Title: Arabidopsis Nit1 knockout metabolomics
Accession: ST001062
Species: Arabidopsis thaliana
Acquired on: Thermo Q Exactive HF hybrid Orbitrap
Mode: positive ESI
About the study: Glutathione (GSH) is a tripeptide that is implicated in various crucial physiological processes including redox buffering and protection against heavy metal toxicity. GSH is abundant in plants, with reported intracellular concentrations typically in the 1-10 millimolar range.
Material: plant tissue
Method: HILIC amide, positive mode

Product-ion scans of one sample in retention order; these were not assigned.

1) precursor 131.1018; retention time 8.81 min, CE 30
strong (>30%): 60.056 72.081 114.103
medium (5-30%): 97.076

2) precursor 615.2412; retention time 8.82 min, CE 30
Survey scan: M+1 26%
strong (>30%): 131.129
medium (5-30%): 60.056 72.081 114.103

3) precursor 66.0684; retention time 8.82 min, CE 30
strong (>30%): 55.055 60.056
medium (5-30%): 53.039 55.030

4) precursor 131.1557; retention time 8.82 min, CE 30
strong (>30%): 60.056 72.081
medium (5-30%): 97.076 114.103

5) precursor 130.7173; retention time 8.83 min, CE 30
strong (>30%): 60.056 72.081
medium (5-30%): 97.076 114.103

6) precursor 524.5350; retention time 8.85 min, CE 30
strong (>30%): 131.130
medium (5-30%): 215.266 473.133 484.486

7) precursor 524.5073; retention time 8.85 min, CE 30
strong (>30%): 131.129
medium (5-30%): 68.029 338.228 401.689

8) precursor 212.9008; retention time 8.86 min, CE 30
strong (>30%): 51.596 60.085 65.857 84.219 98.451

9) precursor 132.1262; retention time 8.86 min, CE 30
strong (>30%): 60.056 72.081 73.084 115.106
medium (5-30%): 61.053 61.059 98.079

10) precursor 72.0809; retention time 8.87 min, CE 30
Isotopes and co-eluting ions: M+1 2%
strong (>30%): 72.081
weak (<5%): 55.055

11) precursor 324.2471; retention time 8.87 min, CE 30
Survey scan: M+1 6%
strong (>30%): 131.129
medium (5-30%): 60.056 72.081 114.103

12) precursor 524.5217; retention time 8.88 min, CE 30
strong (>30%): 63.835 102.396 131.128 177.554 230.383 230.572 308.050 362.094 404.506

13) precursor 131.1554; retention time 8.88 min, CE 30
strong (>30%): 60.056 72.081 114.103
weak (<5%): 97.076

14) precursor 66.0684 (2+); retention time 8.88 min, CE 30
strong (>30%): 55.055 60.056 72.056 72.081 86.071 114.103
medium (5-30%): 73.064 97.077
weak (<5%): 55.029 56.050

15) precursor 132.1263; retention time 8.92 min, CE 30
strong (>30%): 60.056 72.081 73.084 115.106
medium (5-30%): 61.053 61.059 98.080

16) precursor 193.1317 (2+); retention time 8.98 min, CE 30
strong (>30%): 193.132
medium (5-30%): 60.081 70.065 112.087 149.597 229.154
weak (<5%): 58.065 59.073 112.579 124.076 135.582 175.119 228.170 270.156

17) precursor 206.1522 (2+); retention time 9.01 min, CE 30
strong (>30%): 206.152
medium (5-30%): 84.081 146.982
weak (<5%): 51.536 58.065 60.081 86.096 128.107 130.050 131.054 183.149 184.157 188.001 241.155

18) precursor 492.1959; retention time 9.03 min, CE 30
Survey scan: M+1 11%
strong (>30%): 184.074
weak (<5%): 86.097

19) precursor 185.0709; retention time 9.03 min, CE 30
strong (>30%): 87.100 125.000
medium (5-30%): 60.081 61.084 126.003

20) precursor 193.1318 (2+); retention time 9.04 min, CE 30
strong (>30%): 193.132
medium (5-30%): 70.065 112.087 149.598 229.154
weak (<5%): 58.065 59.073 60.081 112.579 124.076 135.582 175.119 228.171 270.156

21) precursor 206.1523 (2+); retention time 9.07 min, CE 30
strong (>30%): 206.152
medium (5-30%): 84.081 146.982 241.154
weak (<5%): 51.536 51.539 58.065 60.081 86.097 128.108 130.050 131.053 143.154 184.157

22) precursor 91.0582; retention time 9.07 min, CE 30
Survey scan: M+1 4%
strong (>30%): 91.058
medium (5-30%): 73.048

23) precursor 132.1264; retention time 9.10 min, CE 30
strong (>30%): 60.056 72.081 73.084 115.106
medium (5-30%): 61.053 61.059 98.079

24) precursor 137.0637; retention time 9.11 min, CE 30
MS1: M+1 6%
strong (>30%): 75.030 91.058
medium (5-30%): 76.036 119.053
weak (<5%): 137.063

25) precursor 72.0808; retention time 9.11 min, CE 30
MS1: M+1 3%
strong (>30%): 72.081
weak (<5%): 55.055

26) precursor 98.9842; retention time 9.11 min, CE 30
strong (>30%): 98.984
weak (<5%): 99.055

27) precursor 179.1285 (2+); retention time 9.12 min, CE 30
strong (>30%): 84.081 147.613 179.129 228.171 229.155
medium (5-30%): 67.054 70.065 85.065 92.078 124.076 142.087 152.071 169.097 340.223

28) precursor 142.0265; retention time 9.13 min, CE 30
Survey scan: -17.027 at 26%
strong (>30%): 70.065 88.022 96.045 96.053

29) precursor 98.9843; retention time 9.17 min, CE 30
strong (>30%): 98.984

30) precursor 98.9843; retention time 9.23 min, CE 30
strong (>30%): 98.984
weak (<5%): 99.055

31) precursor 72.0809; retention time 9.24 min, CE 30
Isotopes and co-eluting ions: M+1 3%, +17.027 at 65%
strong (>30%): 72.081
weak (<5%): 55.055

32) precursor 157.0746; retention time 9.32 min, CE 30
strong (>30%): 111.075
medium (5-30%): 96.064 110.071

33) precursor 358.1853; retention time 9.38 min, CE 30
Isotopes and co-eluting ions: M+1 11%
strong (>30%): 184.073
medium (5-30%): 175.119

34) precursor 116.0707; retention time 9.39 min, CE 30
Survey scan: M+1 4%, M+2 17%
strong (>30%): 70.065
medium (5-30%): 116.071

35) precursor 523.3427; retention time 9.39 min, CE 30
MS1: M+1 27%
strong (>30%): 175.119

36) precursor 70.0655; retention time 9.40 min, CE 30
strong (>30%): 70.065
weak (<5%): 68.050

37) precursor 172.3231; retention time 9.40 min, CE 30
strong (>30%): 51.472 54.464 75.505 76.452 98.244

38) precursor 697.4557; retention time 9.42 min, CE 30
strong (>30%): 175.119
medium (5-30%): 349.231

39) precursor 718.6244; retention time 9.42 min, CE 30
strong (>30%): 51.686 52.793 52.850 59.662 66.538 67.291 92.522 97.572 121.537 139.705 191.610 219.065 348.774 715.413

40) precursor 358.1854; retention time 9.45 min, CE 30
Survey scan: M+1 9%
strong (>30%): 184.073
medium (5-30%): 175.119

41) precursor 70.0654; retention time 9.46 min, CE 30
strong (>30%): 70.065
weak (<5%): 68.050

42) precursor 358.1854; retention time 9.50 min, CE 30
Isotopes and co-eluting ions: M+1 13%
strong (>30%): 184.073
medium (5-30%): 175.119

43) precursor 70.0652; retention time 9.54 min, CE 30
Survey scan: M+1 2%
strong (>30%): 70.065
weak (<5%): 68.050

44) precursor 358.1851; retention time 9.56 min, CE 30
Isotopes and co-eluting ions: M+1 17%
strong (>30%): 184.073
medium (5-30%): 175.119

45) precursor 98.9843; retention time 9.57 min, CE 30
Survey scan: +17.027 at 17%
strong (>30%): 98.984
weak (<5%): 99.055 99.092

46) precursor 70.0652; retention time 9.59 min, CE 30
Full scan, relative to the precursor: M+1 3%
strong (>30%): 70.065
weak (<5%): 68.050

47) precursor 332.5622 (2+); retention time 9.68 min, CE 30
strong (>30%): 123.055 136.062
medium (5-30%): 97.029 232.083 348.071 428.037

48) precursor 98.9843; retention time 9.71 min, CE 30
strong (>30%): 98.984
weak (<5%): 99.044

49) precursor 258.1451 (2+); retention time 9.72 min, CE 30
strong (>30%): 104.107
medium (5-30%): 70.065 125.000 184.073 201.124 206.116 241.118
weak (<5%): 86.097 87.056 304.188

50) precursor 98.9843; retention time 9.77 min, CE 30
strong (>30%): 98.984
weak (<5%): 99.044 99.056

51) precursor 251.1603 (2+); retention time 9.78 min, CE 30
strong (>30%): 72.081 251.163
medium (5-30%): 70.065 198.113 215.139 216.123 233.150 234.134 456.268
weak (<5%): 71.060 88.087 89.107 207.626 317.194

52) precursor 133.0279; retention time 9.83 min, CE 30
strong (>30%): 70.065 74.024 87.055 116.070

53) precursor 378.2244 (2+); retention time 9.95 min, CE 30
strong (>30%): 378.224
medium (5-30%): 70.065 203.103 270.187 313.703 334.708 369.219
weak (<5%): 84.044 102.055 112.087 277.178 314.204 369.716 518.307

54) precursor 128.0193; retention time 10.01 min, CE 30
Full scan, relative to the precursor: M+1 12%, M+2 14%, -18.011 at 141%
strong (>30%): 82.065
medium (5-30%): 100.076 112.574 118.398

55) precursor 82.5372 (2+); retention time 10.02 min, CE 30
strong (>30%): 71.029
medium (5-30%): 62.024 71.530 80.034 100.024

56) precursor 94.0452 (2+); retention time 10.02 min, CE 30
strong (>30%): 71.029
medium (5-30%): 62.024 71.530 80.034

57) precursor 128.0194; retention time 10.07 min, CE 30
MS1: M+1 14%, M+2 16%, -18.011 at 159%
strong (>30%): 82.065 110.024 110.061

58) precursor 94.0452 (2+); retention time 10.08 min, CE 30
strong (>30%): 71.029
medium (5-30%): 54.748 57.025 62.024 71.530 80.034 109.666 142.281 168.155 176.442

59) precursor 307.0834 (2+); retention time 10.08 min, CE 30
strong (>30%): 84.044 130.050 231.044
medium (5-30%): 76.039 131.045 177.033 179.048 209.005 235.021 243.043 257.077 275.567 307.083 355.074

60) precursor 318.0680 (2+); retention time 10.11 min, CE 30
strong (>30%): 76.039 84.044 130.050 190.098 238.119 253.547 286.552 318.068
medium (5-30%): 156.077 257.078 282.108 346.056 380.043 506.086
